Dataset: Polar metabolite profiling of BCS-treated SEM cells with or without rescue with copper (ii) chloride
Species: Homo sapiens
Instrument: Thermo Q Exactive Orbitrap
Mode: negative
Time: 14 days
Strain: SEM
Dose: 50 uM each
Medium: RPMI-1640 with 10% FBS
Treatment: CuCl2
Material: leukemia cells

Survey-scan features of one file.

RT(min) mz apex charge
6.24 154.996 5.0e5 -
6.24 391.182 4.3e5 -
6.24 212.002 3.9e5 -
6.24 398.804 3.7e5 -
6.24 472.944 3.6e5 -
6.24 233.155 3.2e5 -
6.24 606.054 2.4e5 -
6.24 305.052 1.9e5 -
6.26 273.006 6.2e5 -
6.26 306.843 2.2e5 -
6.26 137.024 1.4e5 -
6.28 354.011 1.4e5 -
6.29 129.092 5.8e5 -
6.29 122.025 5.5e5 -
6.29 242.176 3.1e5 -
6.29 223.029 2.5e5 -
6.29 88.107 2.4e5 -
6.29 417.950 2.2e5 -
6.29 166.015 2.1e5 -
6.31 395.051 5.1e5 -
6.31 814.922 6.6e5 -
6.31 165.020 3.4e5 -
6.31 795.944 2.4e5 -
6.34 353.007 9.3e5 -
6.34 460.900 5.5e5 -
6.34 395.995 3.6e5 -
6.34 353.018 2.3e5 -
6.36 458.903 9.4e5 -
6.36 213.992 3.6e5 -
6.36 343.968 3.2e5 -
6.36 148.044 2.5e5 -
6.36 122.007 2.3e5 -
6.36 275.135 1.5e5 -
6.36 322.981 1.3e5 -
6.38 106.996 3.0e5 -
6.38 135.971 2.7e5 -
6.38 288.917 2.7e5 -
6.38 156.001 2.7e5 -
6.38 154.996 2.4e5 -
6.38 88.107 2.1e5 -
6.38 229.977 1.9e5 -
6.38 184.961 1.8e5 -
6.38 243.989 1.5e5 -
6.38 90.328 1.1e5 -
6.41 761.972 1.2e6 -
6.41 293.176 1.1e6 -
6.41 394.758 9.2e5 1
6.41 321.001 3.4e5 -
6.41 154.003 3.4e5 -
6.41 427.940 3.3e5 -
6.41 428.934 3.3e5 -
6.41 229.959 3.2e5 -
6.41 606.054 2.3e5 -
6.41 150.002 2.2e5 -
6.41 167.988 2.1e5 -
6.41 199.018 1.3e5 -
6.43 84.333 1.0e6 -
6.43 84.444 3.2e5 -
6.43 275.028 2.8e5 -
6.45 394.880 2.3e5 -
6.45 281.248 1.9e5 -
6.46 154.058 1.2e6 -
6.46 98.025 1.8e5 -
6.46 367.991 1.4e5 -
6.46 85.029 1.3e5 -
6.48 212.002 3.5e5 -
6.48 153.991 3.5e5 -
6.48 154.996 2.7e5 -
6.48 284.268 1.9e5 -
6.48 84.554 1.4e5 -
6.51 203.083 5.9e5 -
6.51 395.185 4.1e5 -
6.51 135.986 2.5e5 -
6.51 171.066 2.5e5 -
6.51 259.046 2.1e5 -
6.51 198.986 1.8e5 -
6.51 153.946 1.6e5 -
6.53 180.989 1.4e5 -
6.56 348.996 1.0e6 -
6.56 762.971 3.5e5 -
6.56 153.991 3.1e5 -
6.56 561.989 3.0e5 -
6.56 353.018 1.7e5 -
6.58 509.014 3.9e5 1
6.58 294.179 2.0e5 -
6.58 295.885 1.9e5 -
6.58 293.024 1.8e5 -
6.58 440.970 1.8e5 -
6.58 776.964 1.6e5 -
6.58 169.087 1.5e5 -
6.58 88.004 1.4e5 -
6.61 110.991 1.7e6 -
6.61 350.004 4.1e5 -
6.61 154.996 3.2e5 -
6.61 154.003 2.6e5 -
6.61 391.177 2.1e5 -
6.61 150.002 1.8e5 -
6.61 398.807 1.7e5 -
6.61 201.113 1.7e5 -
6.61 136.040 1.5e5 -
6.61 100.986 1.1e5 -
6.62 593.978 5.8e5 1
6.63 352.015 1.7e6 -
6.63 218.024 5.5e5 -
6.63 752.977 1.8e5 -
6.63 180.993 1.8e5 -
6.63 158.127 1.7e5 -
6.65 123.009 6.2e5 -
6.65 112.985 2.3e5 -
6.65 744.989 2.3e5 -
6.65 700.025 2.2e5 -
6.65 154.003 2.1e5 -
6.65 362.809 2.0e5 -
6.65 137.024 1.8e5 -
6.65 161.036 1.8e5 -
6.65 127.040 1.5e5 -
6.65 398.800 1.3e5 -
6.65 297.883 1.3e5 -
6.67 334.975 1.4e5 -
6.68 280.983 2.4e5 -
6.68 185.082 2.1e5 -
6.68 188.026 1.7e5 -
6.68 518.947 1.7e5 -
6.68 98.025 1.4e5 -
6.70 270.042 5.3e5 -
6.70 172.958 1.7e5 -
6.70 244.986 1.6e5 -
6.72 233.015 3.4e5 -
6.73 110.991 1.8e6 -
6.73 187.022 1.5e6 -
6.73 425.989 1.3e6 1
6.73 319.003 1.3e6 -
6.73 362.975 6.2e5 -
6.73 248.973 3.7e5 -
6.73 214.010 2.9e5 -
6.73 80.891 2.9e5 -
6.73 802.934 2.9e5 -
6.73 196.041 2.7e5 -
6.73 275.132 2.4e5 -
6.73 354.011 1.8e5 -
6.73 494.970 1.4e5 -
6.73 408.982 1.3e5 -
6.73 124.994 1.1e5 -
6.75 316.040 8.4e5 -
6.75 780.953 1.0e6 1
6.75 203.017 4.1e5 -
6.75 84.444 2.2e5 -
6.75 269.249 2.1e5 -
6.75 170.020 1.5e5 -
6.75 103.040 1.5e5 -
6.75 391.185 1.3e5 -
6.75 262.013 1.2e5 -
6.75 484.978 1.1e5 -
6.78 715.016 3.8e5 -
6.78 247.011 3.1e5 -
6.78 122.001 2.6e5 -
6.78 574.082 2.2e5 -
6.78 198.986 1.4e5 -
6.78 177.092 1.2e5 -
6.80 277.019 7.6e5 -
6.80 275.029 5.6e5 -
6.80 219.016 1.9e5 -
6.80 154.996 1.8e5 -
6.80 105.019 1.8e5 -
6.80 185.118 1.6e5 -
6.80 144.111 1.5e5 -
6.80 750.979 1.5e5 -
6.80 365.976 1.1e5 -
6.80 156.996 1.1e5 -
6.83 699.022 6.1e5 -
6.83 278.012 5.4e5 -
6.83 274.006 3.0e5 -
6.83 290.013 3.0e5 -
6.83 762.972 2.7e5 -
6.83 185.155 2.1e5 -
6.83 320.007 2.0e5 -
6.83 183.012 1.6e5 -
6.83 218.028 1.6e5 -
6.83 271.035 1.5e5 -
6.83 159.015 1.5e5 -
6.83 152.985 1.4e5 -
6.83 199.134 1.4e5 -
6.83 250.145 1.3e5 -
6.83 544.943 1.2e5 -
6.83 372.994 1.2e5 -
6.85 349.014 4.1e5 -
6.85 394.881 1.2e5 -
6.85 173.082 1.5e5 -
6.85 330.980 1.4e5 -
6.88 246.023 8.7e5 -
6.88 275.001 5.5e5 -
6.88 216.030 3.8e5 -
6.88 731.004 2.3e5 -
6.88 188.026 2.0e5 -
6.88 111.994 1.9e5 -
6.88 236.105 1.8e5 -
6.88 99.008 1.7e5 -
6.88 484.978 1.3e5 -
6.88 81.002 1.1e5 -
6.90 364.999 1.4e6 -
6.90 80.780 1.2e6 -
6.90 362.970 5.7e5 -
6.90 154.981 4.3e5 -
6.90 80.779 3.6e5 -
6.90 80.891 3.5e5 -
6.90 248.002 3.3e5 -
6.90 220.008 2.8e5 -
6.90 721.003 2.5e5 -
6.90 275.131 2.2e5 -
6.90 221.015 2.1e5 -
6.90 90.750 2.0e5 -
6.90 130.087 2.0e5 -
6.90 400.949 1.8e5 -
6.90 156.001 1.7e5 -
6.90 716.018 1.7e5 -
6.90 159.066 1.2e5 -
6.90 116.035 1.1e5 -
6.92 356.999 2.8e5 -
6.93 126.986 1.3e6 -
6.93 384.975 1.0e6 1
6.93 123.009 5.3e5 -
6.93 182.989 2.8e5 -
6.93 199.022 1.6e5 -
6.93 95.014 1.6e5 -
6.95 288.034 1.9e5 -
6.95 749.985 3.7e5 -
6.95 204.013 2.6e5 -
6.95 99.008 2.3e5 -
6.95 177.092 2.0e5 -
6.95 141.017 1.7e5 -
6.95 193.008 1.5e5 -
6.95 183.988 1.3e5 -
6.95 352.972 1.3e5 -
6.97 363.041 4.0e5 -
6.98 117.034 2.1e5 -
6.98 219.016 1.8e5 -
6.98 241.217 1.7e5 -
6.98 135.045 1.6e5 -
6.98 163.077 1.3e5 -
6.98 335.179 1.1e5 -
7.00 275.053 1.1e5 -
7.00 748.982 1.1e6 -
7.00 539.014 7.3e5 -
7.00 183.012 2.2e5 -
7.00 502.020 1.6e5 -
7.00 185.112 1.5e5 -
7.02 362.946 3.8e5 -
7.02 270.102 2.9e5 -
7.02 274.988 2.9e5 -
7.02 274.973 1.1e5 -
7.03 261.010 1.0e6 -
7.03 770.962 3.3e5 -
7.03 249.010 2.1e5 -
7.03 188.035 1.8e5 -
7.03 98.025 1.3e5 -
7.03 199.018 1.3e5 -
7.03 231.979 1.3e5 -
7.05 129.019 1.7e6 -
7.05 344.979 1.6e5 -
7.05 394.766 1.3e5 -
7.05 217.003 1.3e5 -
7.07 558.993 1.6e5 -
7.08 87.009 1.1e6 -
7.08 527.025 4.9e5 -
7.08 201.026 4.9e5 -
7.08 183.103 1.9e5 -
7.08 311.995 1.8e5 -
7.09 369.008 3.4e5 -
7.10 539.008 1.9e6 1
7.10 121.029 1.8e6 -
7.10 511.030 1.2e6 1
7.10 568.983 3.8e5 -
7.10 166.015 1.7e5 -
7.10 245.067 1.4e5 -
7.10 408.982 1.1e5 -
7.12 365.038 1.0e6 -
7.12 365.029 9.2e5 -
7.12 364.954 8.5e5 -
7.12 560.990 1.7e5 -
7.12 274.062 1.5e5 -
7.12 117.019 1.4e6 -
7.12 173.001 9.1e5 -
7.12 750.979 8.4e5 1
7.12 392.008 7.4e5 -
7.12 555.022 7.3e5 1
7.12 782.950 5.1e5 -
7.12 386.973 5.1e5 -
7.12 172.948 3.8e5 -
7.12 291.008 3.2e5 -
7.12 233.067 3.1e5 -
7.12 171.066 3.0e5 -
7.12 81.002 2.9e5 -
7.12 277.145 2.3e5 -
7.12 180.989 2.1e5 -
7.12 300.042 1.9e5 -
7.12 242.067 1.7e5 -
7.12 458.981 1.5e5 -
7.14 605.037 1.6e6 1
7.14 368.982 4.0e5 -
7.14 243.051 4.0e5 -
7.14 615.021 1.8e5 -
7.15 231.032 1.4e6 -
7.15 752.977 1.3e6 1
7.15 275.058 1.2e6 -
7.15 201.041 1.2e6 -
7.15 287.041 1.0e6 1
7.15 172.025 9.3e5 -
7.15 247.046 9.2e5 -
7.15 381.970 8.9e5 -
7.15 525.008 8.9e5 1
7.15 247.063 8.8e5 -
7.15 329.033 8.0e5 -
7.15 158.014 7.3e5 -
7.15 303.053 7.0e5 -
7.15 202.040 6.8e5 -
7.15 247.027 6.7e5 -
7.15 292.011 6.5e5 -
7.15 301.057 6.3e5 1
7.15 215.056 5.6e5 -
7.15 122.007 5.6e5 -
7.15 115.040 5.6e5 -
7.15 91.249 5.3e5 -
7.15 257.011 5.1e5 -
7.15 301.038 5.0e5 -
7.15 299.041 5.0e5 -
7.15 359.986 4.3e5 -
7.15 369.063 4.1e5 -
7.15 333.027 4.0e5 -
7.15 153.019 3.7e5 -
7.15 153.067 3.7e5 -
7.15 297.026 3.7e5 -
7.15 303.072 3.6e5 -
7.15 397.059 3.6e5 -
7.15 347.062 3.6e5 -
7.15 330.055 3.3e5 -
7.15 376.984 3.1e5 -
7.15 183.030 3.1e5 -
7.15 313.057 3.1e5 -
7.15 134.049 2.7e5 -
7.15 246.067 2.7e5 -
7.15 341.052 2.5e5 -
7.15 361.629 2.4e5 -
7.15 345.028 2.4e5 -
7.15 152.035 2.4e5 -
7.15 435.079 2.3e5 -
7.15 230.036 2.2e5 -
7.15 265.057 2.1e5 -
7.15 237.062 1.5e5 -
7.15 251.004 1.5e5 -
7.15 323.041 1.4e5 -
7.15 453.007 1.2e5 -
7.17 275.041 1.5e6 1
7.17 231.051 1.1e6 -
7.17 434.128 5.6e5 -
7.17 288.975 5.5e5 -
7.17 516.995 3.5e5 -
7.17 378.988 2.7e5 -
7.17 273.025 2.6e5 -
7.17 292.039 1.6e5 -
7.17 541.010 1.4e5 -
7.17 325.039 1.2e5 -
7.17 607.034 2.1e6 1
7.17 205.035 1.3e6 -
7.17 277.057 1.1e6 1
7.17 217.035 1.1e6 -
7.17 289.056 1.0e6 1
7.17 127.004 8.0e5 -
7.17 83.014 7.8e5 -
7.17 85.029 6.1e5 -
7.17 153.056 6.0e5 -
7.17 189.041 5.9e5 -
7.17 273.061 5.7e5 -
7.17 125.024 5.7e5 -
7.17 221.067 5.1e5 -
7.17 73.029 5.1e5 -
7.17 629.019 4.8e5 1
7.17 331.068 4.6e5 -
7.17 114.020 3.9e5 -
7.17 311.041 3.7e5 -
7.17 193.035 3.2e5 -
7.17 122.991 3.1e5 -
7.17 324.066 3.0e5 -
7.17 116.035 3.0e5 -
7.17 72.993 2.9e5 -
7.17 248.021 2.6e5 -
7.17 155.035 2.4e5 -
7.17 405.068 2.4e5 -
7.17 595.976 2.3e5 -
7.17 343.067 2.3e5 -
7.17 237.004 2.1e5 -
7.17 287.077 2.0e5 -
7.17 435.998 2.0e5 -
7.17 333.046 2.0e5 -
7.17 447.078 2.0e5 -
7.17 441.048 1.7e5 -
7.17 352.972 1.7e5 -
7.17 553.003 1.6e5 -
7.17 277.991 1.5e5 -
7.17 258.062 1.5e5 -
7.17 349.059 1.4e5 -
